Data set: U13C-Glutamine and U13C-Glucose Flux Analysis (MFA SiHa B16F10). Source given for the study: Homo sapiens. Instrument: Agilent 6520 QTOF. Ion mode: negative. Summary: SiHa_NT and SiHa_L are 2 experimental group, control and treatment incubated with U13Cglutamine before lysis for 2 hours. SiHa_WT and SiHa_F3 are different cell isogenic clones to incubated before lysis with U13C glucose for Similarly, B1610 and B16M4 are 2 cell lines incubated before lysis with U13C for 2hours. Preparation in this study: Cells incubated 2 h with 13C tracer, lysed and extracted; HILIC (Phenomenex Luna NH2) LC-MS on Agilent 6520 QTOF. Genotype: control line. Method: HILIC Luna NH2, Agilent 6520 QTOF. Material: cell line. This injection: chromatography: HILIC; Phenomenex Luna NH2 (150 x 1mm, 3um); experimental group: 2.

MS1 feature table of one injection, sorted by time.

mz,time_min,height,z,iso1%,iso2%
478.841,24.65,1.7e3,-,-,-
399.863,24.66,3.6e3,-,-,-
254.956,24.66,1.9e3,-,-,-
177.041,24.66,1.1e3,-,-,-
452.819,24.68,1.2e3,-,-,-
168.963,24.70,1.7e3,-,-,-
198.957,24.70,1.0e3,-,-,-
659.793,24.70,1.0e3,-,-,-
260.919,24.71,2.9e3,-,-,-
264.008,24.73,1.1e3,-,-,-
233.043,24.75,1.7e3,-,-,-
345.014,24.75,1.1e3,-,-,-
392.851,24.76,1.6e3,-,-,-
376.854,24.76,1.1e3,-,-,-
735.769,24.78,1.6e3,-,-,-
176.976,24.80,1.2e3,-,-,-
195.914,24.81,1.7e3,-,-,-
332.879,24.81,1.6e3,-,-,-
561.812,24.83,1.3e3,-,-,-
270.934,24.83,1.1e3,-,-,-
314.877,24.85,2.6e3,-,-,-
195.936,24.85,1.3e3,-,-,-
175.956,24.85,1.2e3,-,-,-
942.720,24.85,1.0e3,-,-,-
657.792,24.86,3.0e3,-,-,-
655.794,24.86,2.8e3,-,-,-
350.913,24.86,1.3e3,-,-,-
434.971,24.86,1.2e3,-,-,-
702.788,24.86,1.1e3,1,37,-
196.907,24.88,3.7e3,-,-,-
374.855,24.88,1.9e3,-,-,-
516.799,24.88,1.7e3,-,-,-
623.822,24.88,1.4e3,-,-,-
674.789,24.90,1.2e3,-,-,-
174.058,24.91,1.9e3,-,-,-
362.898,24.91,1.3e3,-,-,-
561.819,24.91,1.3e3,-,-,-
417.866,24.93,1.1e3,-,-,-
233.044,24.95,1.8e3,-,-,-
838.745,24.95,1.6e3,-,-,-
459.830,24.95,1.4e3,-,-,-
313.899,24.96,1.1e3,-,-,-
516.851,24.98,1.3e3,-,-,-
593.779,25.00,1.3e3,-,-,-
177.041,25.01,1.3e3,-,-,-
176.923,25.03,2.5e3,-,-,-
276.881,25.03,2.2e3,-,-,-
296.882,25.03,1.2e3,-,-,-
137.937,25.05,4.1e3,-,-,-
516.817,25.05,2.0e3,-,-,-
195.911,25.05,1.7e3,-,-,-
595.795,25.06,2.3e3,-,-,-
598.820,25.06,1.2e3,-,-,-
562.825,25.08,1.2e3,-,-,-
150.937,25.08,1.1e3,-,-,-
233.039,25.10,1.6e3,-,-,-
459.833,25.10,1.2e3,-,-,-
348.857,25.10,1.1e3,-,-,-
983.007,25.11,4.1e3,-,-,-
999.926,25.11,4.0e3,1,21,88
880.026,25.11,3.2e3,-,-,-
1030.015,25.11,1.7e3,-,-,-
604.813,25.11,1.3e3,-,-,-
307.083,25.11,1.2e3,-,-,-
255.234,25.11,1.2e3,-,-,-
276.927,25.13,1.6e3,-,-,-
330.847,25.13,1.6e3,-,-,-
320.886,25.13,1.5e3,-,-,-
698.754,25.13,1.3e3,-,-,-
350.908,25.13,1.3e3,-,-,-
330.997,25.13,1.1e3,-,-,-
285.095,25.15,1.2e3,-,-,-
295.888,25.16,1.7e3,-,-,-
736.768,25.16,1.3e3,-,-,-
561.818,25.18,1.2e3,-,-,-
275.883,25.20,2.0e3,-,-,-
374.856,25.20,1.9e3,-,-,-
195.912,25.20,1.6e3,-,-,-
674.791,25.20,1.2e3,-,-,-
593.782,25.21,1.1e3,-,-,-
177.037,25.23,1.3e3,-,-,-
195.033,25.23,1.0e3,-,-,-
597.819,25.25,1.8e3,-,-,-
544.846,25.25,1.4e3,-,-,-
270.932,25.25,1.2e3,-,-,-
285.047,25.26,1.9e3,-,-,-
330.898,25.26,1.3e3,-,-,-
193.057,25.26,1.1e3,-,-,-
174.061,25.28,2.1e3,-,-,-
340.895,25.28,1.6e3,-,-,-
176.978,25.28,1.6e3,-,-,-
330.905,25.28,1.0e3,-,-,-
195.906,25.30,1.8e3,-,-,-
208.934,25.30,1.3e3,-,-,-
307.079,25.30,1.1e3,-,-,-
208.073,25.31,1.1e3,-,-,-
350.910,25.31,1.1e3,-,-,-
252.924,25.31,1.1e3,-,-,-
150.938,25.33,1.1e3,-,-,-
308.080,25.35,1.3e3,-,-,-
477.840,25.36,3.8e3,-,-,-
273.883,25.38,1.2e3,-,-,-
428.836,25.38,1.0e3,-,-,-
195.031,25.41,1.3e3,-,-,-
330.848,25.41,1.2e3,-,-,-
177.042,25.41,1.2e3,-,-,-
314.879,25.43,2.8e3,-,-,-
233.044,25.43,1.6e3,-,-,-
296.880,25.43,1.2e3,-,-,-
376.855,25.43,1.1e3,-,-,-
362.898,25.43,1.0e3,-,-,-
212.915,25.45,1.1e3,-,-,-
543.847,25.45,1.1e3,-,-,-
492.801,25.46,1.6e3,-,-,-
330.900,25.46,1.3e3,-,-,-
196.990,25.48,1.1e3,-,-,-
640.782,25.50,2.1e3,-,-,-
516.812,25.51,1.7e3,-,-,-
698.762,25.51,1.3e3,-,-,-
270.882,25.53,3.1e3,-,-,-
345.013,25.53,1.0e3,-,-,-
562.822,25.55,1.0e3,-,-,-
195.906,25.56,1.6e3,-,-,-
432.831,25.60,2.3e3,-,-,-
195.029,25.60,1.1e3,-,-,-
598.815,25.60,1.0e3,-,-,-
332.883,25.63,1.9e3,-,-,-
614.784,25.65,1.4e3,-,-,-
193.054,25.65,1.3e3,-,-,-
374.850,25.66,1.9e3,-,-,-
273.884,25.66,1.2e3,-,-,-
521.847,25.68,1.5e3,-,-,-
598.821,25.68,1.2e3,-,-,-
330.999,25.68,1.2e3,-,-,-
314.883,25.70,2.3e3,-,-,-
716.760,25.71,1.7e3,-,-,-
264.007,25.71,1.3e3,-,-,-
543.848,25.75,1.1e3,-,-,-
392.850,25.76,1.4e3,-,-,-
538.805,25.76,1.3e3,-,-,-
690.767,25.76,1.0e3,-,-,-
630.793,25.78,1.7e3,1,56,49
516.808,25.83,2.1e3,-,-,-
319.887,25.85,1.8e3,-,-,-
270.932,25.85,1.1e3,-,-,-
340.894,25.86,1.5e3,-,-,-
452.821,25.88,1.5e3,-,-,-
177.040,25.88,1.4e3,-,-,-
176.977,25.88,1.1e3,-,-,-
417.868,25.88,1.1e3,-,-,-
350.913,25.91,1.3e3,-,-,-
285.096,25.91,1.1e3,-,-,-
254.956,25.93,1.7e3,-,-,-
820.733,25.93,1.0e3,-,-,-
233.046,25.95,1.7e3,-,-,-
286.911,25.95,1.5e3,-,-,-
373.866,25.95,1.2e3,-,-,-
544.845,25.98,1.2e3,-,-,-
175.957,25.98,1.2e3,-,-,-
637.786,26.00,2.5e3,-,-,-
362.896,26.03,1.1e3,-,-,-
186.973,26.05,4.0e3,-,-,-
551.815,26.05,2.2e3,-,-,-
340.897,26.05,1.3e3,-,-,-
553.818,26.06,2.9e3,-,-,-
374.852,26.08,1.9e3,-,-,-
192.903,26.08,1.7e3,-,-,-
812.747,26.08,1.3e3,-,-,-
576.818,26.08,1.2e3,-,-,-
431.831,26.10,2.1e3,-,-,-
285.096,26.10,1.1e3,-,-,-
639.783,26.13,2.9e3,-,-,-
340.893,26.13,1.4e3,-,-,-
804.766,26.13,1.2e3,-,-,-
611.789,26.13,1.1e3,-,-,-
478.837,26.16,2.2e3,-,-,-
198.954,26.18,1.2e3,-,-,-
537.806,26.21,2.3e3,-,-,-
195.907,26.21,1.4e3,-,-,-
674.788,26.21,1.3e3,-,-,-
436.969,26.23,2.1e3,-,-,-
733.769,26.23,1.4e3,-,-,-
654.755,26.23,1.1e3,-,-,-
273.884,26.25,1.1e3,-,-,-
319.888,26.26,2.0e3,-,-,-
786.757,26.26,1.2e3,-,-,-
235.922,26.26,1.0e3,-,-,-
381.905,26.30,1.2e3,-,-,-
595.793,26.31,2.7e3,-,-,-
597.815,26.31,1.6e3,-,-,-
623.823,26.31,1.3e3,-,-,-
254.958,26.33,1.5e3,-,-,-
314.881,26.35,2.8e3,-,-,-
561.813,26.35,1.4e3,-,-,-
134.974,26.35,1.2e3,-,-,-
562.824,26.35,1.0e3,-,-,-
838.744,26.36,1.7e3,-,-,-
672.753,26.36,1.6e3,-,-,-
735.768,26.36,1.5e3,-,-,-
350.860,26.36,1.4e3,-,-,-
